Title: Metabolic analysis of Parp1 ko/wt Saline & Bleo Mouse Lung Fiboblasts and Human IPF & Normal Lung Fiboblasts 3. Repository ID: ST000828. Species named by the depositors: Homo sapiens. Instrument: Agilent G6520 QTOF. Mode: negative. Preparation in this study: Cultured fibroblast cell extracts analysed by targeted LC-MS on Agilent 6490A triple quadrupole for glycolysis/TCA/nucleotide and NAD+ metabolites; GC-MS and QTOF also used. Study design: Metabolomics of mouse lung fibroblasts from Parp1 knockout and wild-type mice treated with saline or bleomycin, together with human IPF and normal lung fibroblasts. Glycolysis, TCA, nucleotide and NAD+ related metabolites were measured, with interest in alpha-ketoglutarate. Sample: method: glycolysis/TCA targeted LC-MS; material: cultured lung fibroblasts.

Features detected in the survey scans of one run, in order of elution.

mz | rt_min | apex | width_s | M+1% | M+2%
129.093 | 0.11 | 8.4e2 | 8 | - | -
1062.007 | 0.16 | 6.3e2 | 7 | - | -
325.017 | 0.16 | 6.2e2 | 14 | - | -
345.006 | 0.16 | 6.2e2 | 9 | - | -
299.000 | 0.18 | 1.1e3 | 11 | - | -
305.244 | 0.20 | 9.1e2 | 6 | - | -
1036.054 | 0.20 | 5.0e2 | 10 | - | -
171.100 | 0.21 | 8.7e2 | 21 | - | -
250.040 | 0.21 | 6.9e2 | 12 | - | -
449.101 | 0.23 | 6.3e2 | 9 | - | -
305.020 | 0.26 | 8.3e2 | 14 | - | -
258.922 | 0.26 | 7.3e2 | 13 | - | -
357.928 | 0.26 | 6.9e2 | 9 | - | -
262.063 | 0.28 | 6.3e2 | 14 | - | -
176.894 | 0.28 | 5.4e2 | 14 | - | -
151.049 | 0.30 | 5.8e2 | 10 | - | -
780.033 | 0.31 | 6.2e2 | 15 | - | -
242.216 | 0.31 | 5.4e2 | 6 | - | -
357.930 | 0.33 | 9.5e2 | 17 | - | -
276.046 | 0.35 | 5.1e2 | 10 | - | -
265.143 | 0.35 | 4.9e2 | 14 | - | -
985.000 | 0.38 | 6.7e2 | 19 | - | -
608.096 | 0.38 | 5.2e2 | 12 | - | -
388.130 | 0.38 | 5.0e2 | 14 | - | -
183.004 | 0.40 | 9.9e2 | 24 | - | -
305.016 | 0.40 | 9.7e2 | 10 | - | -
242.179 | 0.40 | 8.6e2 | 5 | - | -
201.036 | 0.40 | 7.9e2 | 22 | - | -
469.943 | 0.40 | 6.8e2 | 64 | - | -
330.917 | 0.40 | 5.6e2 | 38 | - | -
910.000 | 0.40 | 5.0e2 | 18 | - | -
325.182 | 0.40 | 5.0e2 | 7 | - | -
305.245 | 0.41 | 6.8e2 | 16 | - | -
158.082 | 0.41 | 5.2e2 | 27 | - | -
303.232 | 0.43 | 7.8e2 | 25 | - | -
1005.008 | 0.43 | 6.8e2 | 67 | - | -
387.009 | 0.43 | 6.0e2 | 18 | - | -
952.024 | 0.43 | 5.3e2 | 9 | - | -
840.002 | 0.43 | 5.1e2 | 21 | - | -
117.018 | 0.43 | 5.0e2 | 21 | - | -
435.084 | 0.45 | 8.5e2 | 19 | - | -
271.084 | 0.45 | 7.9e2 | 28 | - | -
347.008 | 0.45 | 7.6e2 | 13 | - | -
269.248 | 0.45 | 6.6e2 | 15 | - | -
325.011 | 0.45 | 5.5e2 | 10 | - | -
298.999 | 0.46 | 7.4e2 | 5 | - | -
262.058 | 0.46 | 7.4e2 | 17 | - | -
195.033 | 0.46 | 6.1e2 | 9 | - | -
1006.987 | 0.50 | 5.4e2 | 7 | - | -
487.295 | 0.50 | 5.0e2 | 9 | - | -
116.929 | 0.51 | 1.1e3 | 18 | - | -
242.176 | 0.51 | 6.0e2 | 8 | - | -
250.042 | 0.51 | 5.4e2 | 8 | - | -
258.919 | 0.53 | 9.7e2 | 36 | - | -
199.170 | 0.53 | 7.6e2 | 16 | - | -
286.103 | 0.55 | 7.2e2 | 7 | - | -
960.967 | 0.55 | 6.3e2 | 12 | - | -
1036.058 | 0.55 | 6.1e2 | 12 | - | -
249.974 | 0.55 | 6.1e2 | 9 | - | -
211.067 | 0.56 | 5.3e2 | 11 | - | -
232.919 | 0.60 | 5.4e2 | 7 | - | -
171.099 | 0.61 | 9.5e2 | 4 | - | -
174.990 | 0.63 | 9.8e2 | 14 | - | -
271.156 | 0.63 | 5.9e2 | 17 | - | -
118.966 | 0.63 | 5.5e2 | 5 | - | -
709.939 | 0.64 | 7.7e2 | 47 | - | -
293.177 | 0.64 | 6.6e2 | 63 | - | -
271.086 | 0.66 | 7.2e2 | 9 | - | -
437.106 | 0.66 | 5.3e2 | 14 | - | -
211.062 | 0.66 | 4.9e2 | 10 | - | -
305.018 | 0.68 | 1.0e3 | 15 | - | -
130.089 | 0.68 | 6.9e2 | 30 | - | -
242.176 | 0.68 | 6.8e2 | 13 | - | -
858.982 | 0.68 | 5.9e2 | 7 | - | -
265.005 | 0.68 | 5.8e2 | 6 | - | -
329.095 | 0.68 | 5.8e2 | 15 | - | -
152.930 | 0.69 | 7.2e2 | 17 | - | -
341.000 | 0.69 | 6.5e2 | 13 | - | -
962.994 | 0.69 | 5.8e2 | 14 | - | -
692.975 | 0.69 | 5.6e2 | 20 | - | -
115.039 | 0.69 | 4.9e2 | 7 | - | -
435.081 | 0.71 | 9.7e2 | 53 | - | -
171.102 | 0.71 | 8.8e2 | 9 | - | -
138.020 | 0.71 | 6.1e2 | 48 | - | -
250.040 | 0.73 | 9.6e2 | 13 | - | -
121.034 | 0.74 | 9.0e2 | 8 | - | -
481.966 | 0.74 | 9.0e2 | 8 | - | -
325.017 | 0.74 | 8.3e2 | 25 | - | -
286.101 | 0.74 | 7.1e2 | 13 | - | -
1006.979 | 0.74 | 6.7e2 | 28 | - | -
1010.011 | 0.74 | 6.3e2 | 8 | - | -
209.069 | 0.74 | 5.8e2 | 28 | - | -
225.075 | 0.74 | 5.0e2 | 9 | - | -
311.169 | 0.76 | 8.3e2 | 37 | - | -
232.925 | 0.76 | 5.8e2 | 13 | - | -
158.125 | 0.76 | 5.0e2 | 16 | - | -
195.905 | 0.78 | 6.2e2 | 14 | - | -
276.051 | 0.79 | 5.5e2 | 34 | - | -
195.034 | 0.79 | 4.9e2 | 5 | - | -
177.043 | 0.81 | 7.6e2 | 18 | - | -
303.232 | 0.81 | 5.2e2 | 23 | - | -
199.169 | 0.84 | 7.9e2 | 57 | - | -
265.146 | 0.84 | 6.9e2 | 28 | - | -
150.934 | 0.86 | 1.1e3 | 76 | - | -
357.935 | 0.86 | 7.4e2 | 8 | - | -
387.017 | 0.86 | 5.5e2 | 10 | - | -
171.100 | 0.88 | 7.4e2 | 6 | - | -
984.999 | 0.88 | 6.3e2 | 10 | - | -
388.128 | 0.88 | 5.5e2 | 9 | - | -
269.245 | 0.89 | 9.0e2 | 46 | - | -
417.070 | 0.89 | 8.2e2 | 9 | - | -
211.064 | 0.91 | 8.0e2 | 25 | - | -
209.066 | 0.91 | 7.6e2 | 14 | - | -
277.043 | 0.91 | 5.7e2 | 22 | - | -
130.085 | 0.91 | 5.7e2 | 33 | - | -
503.967 | 0.91 | 5.2e2 | 10 | - | -
262.062 | 0.93 | 7.4e2 | 32 | - | -
174.991 | 0.94 | 8.3e2 | 17 | - | -
423.088 | 0.94 | 6.7e2 | 10 | - | -
1031.015 | 0.96 | 9.6e2 | 71 | - | -
311.165 | 0.98 | 7.8e2 | 10 | - | -
195.903 | 0.98 | 6.0e2 | 9 | - | -
225.081 | 0.98 | 5.9e2 | 11 | - | -
357.930 | 0.99 | 1.1e3 | 19 | - | -
250.038 | 0.99 | 9.1e2 | 17 | - | -
305.019 | 0.99 | 7.1e2 | 6 | - | -
223.020 | 1.01 | 7.3e2 | 14 | - | -
305.247 | 1.03 | 7.4e2 | 21 | - | -
242.171 | 1.03 | 6.8e2 | 10 | - | -
968.999 | 1.03 | 6.4e2 | 35 | - | -
840.002 | 1.03 | 6.4e2 | 34 | - | -
181.003 | 1.03 | 6.2e2 | 20 | - | -
989.018 | 1.03 | 5.1e2 | 14 | - | -
1006.971 | 1.03 | 5.0e2 | 18 | - | -
171.103 | 1.04 | 7.8e2 | 7 | - | -
330.917 | 1.04 | 6.7e2 | 28 | - | -
187.096 | 1.04 | 6.0e2 | 17 | - | -
449.099 | 1.04 | 5.7e2 | 32 | - | -
271.089 | 1.06 | 6.4e2 | 10 | - | -
437.099 | 1.06 | 5.6e2 | 14 | - | -
201.034 | 1.06 | 5.3e2 | 18 | - | -
265.008 | 1.06 | 5.0e2 | 21 | - | -
345.087 | 1.08 | 9.9e2 | 31 | - | -
339.029 | 1.08 | 7.4e2 | 30 | - | -
279.231 | 1.08 | 5.2e2 | 17 | - | -
232.925 | 1.08 | 5.2e2 | 13 | - | -
209.070 | 1.09 | 8.9e2 | 18 | - | -
271.157 | 1.11 | 6.4e2 | 14 | - | -
1036.058 | 1.11 | 6.3e2 | 33 | - | -
984.990 | 1.11 | 5.5e2 | 20 | - | -
265.147 | 1.11 | 5.3e2 | 11 | - | -
729.994 | 1.11 | 5.2e2 | 8 | - | -
591.982 | 1.11 | 5.1e2 | 11 | - | -
225.079 | 1.14 | 8.0e2 | 20 | - | -
340.995 | 1.14 | 7.1e2 | 12 | - | -
113.021 | 1.16 | 7.9e2 | 63 | - | -
192.956 | 1.16 | 5.1e2 | 53 | - | -
599.105 | 1.16 | 5.0e2 | 10 | - | -
380.985 | 1.16 | 4.9e2 | 8 | - | -
1010.010 | 1.16 | 4.9e2 | 17 | - | -
311.170 | 1.18 | 6.6e2 | 8 | - | -
262.064 | 1.19 | 5.9e2 | 11 | - | -
277.046 | 1.21 | 5.6e2 | 22 | - | -
158.083 | 1.21 | 5.2e2 | 21 | - | -
152.931 | 1.22 | 8.3e2 | 44 | - | -
303.231 | 1.22 | 5.0e2 | 13 | - | -
235.178 | 1.26 | 9.4e2 | 27 | - | -
242.174 | 1.26 | 5.5e2 | 14 | - | -
347.089 | 1.26 | 5.3e2 | 14 | - | -
1006.986 | 1.27 | 5.0e2 | 14 | - | -
503.966 | 1.27 | 4.9e2 | 19 | - | -
183.004 | 1.29 | 1.0e3 | 16 | - | -
435.083 | 1.31 | 9.2e2 | 24 | - | -
271.083 | 1.31 | 8.1e2 | 34 | - | -
276.048 | 1.31 | 6.0e2 | 14 | - | -
325.019 | 1.32 | 6.9e2 | 20 | - | -
305.019 | 1.34 | 8.3e2 | 25 | - | -
347.010 | 1.34 | 7.8e2 | 46 | - | -
882.994 | 1.34 | 5.8e2 | 22 | - | -
962.998 | 1.34 | 5.4e2 | 20 | - | -
299.002 | 1.36 | 9.3e2 | 23 | - | -
316.062 | 1.36 | 8.2e2 | 40 | - | -
142.020 | 1.36 | 7.3e2 | 8 | - | -
286.102 | 1.36 | 6.4e2 | 20 | - | -
756.987 | 1.36 | 5.0e2 | 25 | - | -
174.991 | 1.37 | 7.8e2 | 34 | - | -
195.031 | 1.37 | 6.9e2 | 13 | - | -
969.002 | 1.39 | 6.1e2 | 25 | - | -
380.992 | 1.41 | 5.5e2 | 31 | - | -
608.099 | 1.41 | 4.9e2 | 32 | - | -
271.081 | 1.42 | 1.1e3 | 9 | - | -
325.012 | 1.44 | 7.1e2 | 9 | - | -
329.090 | 1.44 | 5.8e2 | 21 | - | -
211.063 | 1.46 | 7.0e2 | 25 | - | -
286.104 | 1.46 | 5.4e2 | 11 | - | -
357.930 | 1.47 | 8.7e2 | 27 | - | -
469.945 | 1.47 | 6.4e2 | 24 | - | -
1006.991 | 1.47 | 5.5e2 | 9 | - | -
121.032 | 1.52 | 1.1e3 | 48 | - | -
235.181 | 1.52 | 9.5e2 | 21 | - | -
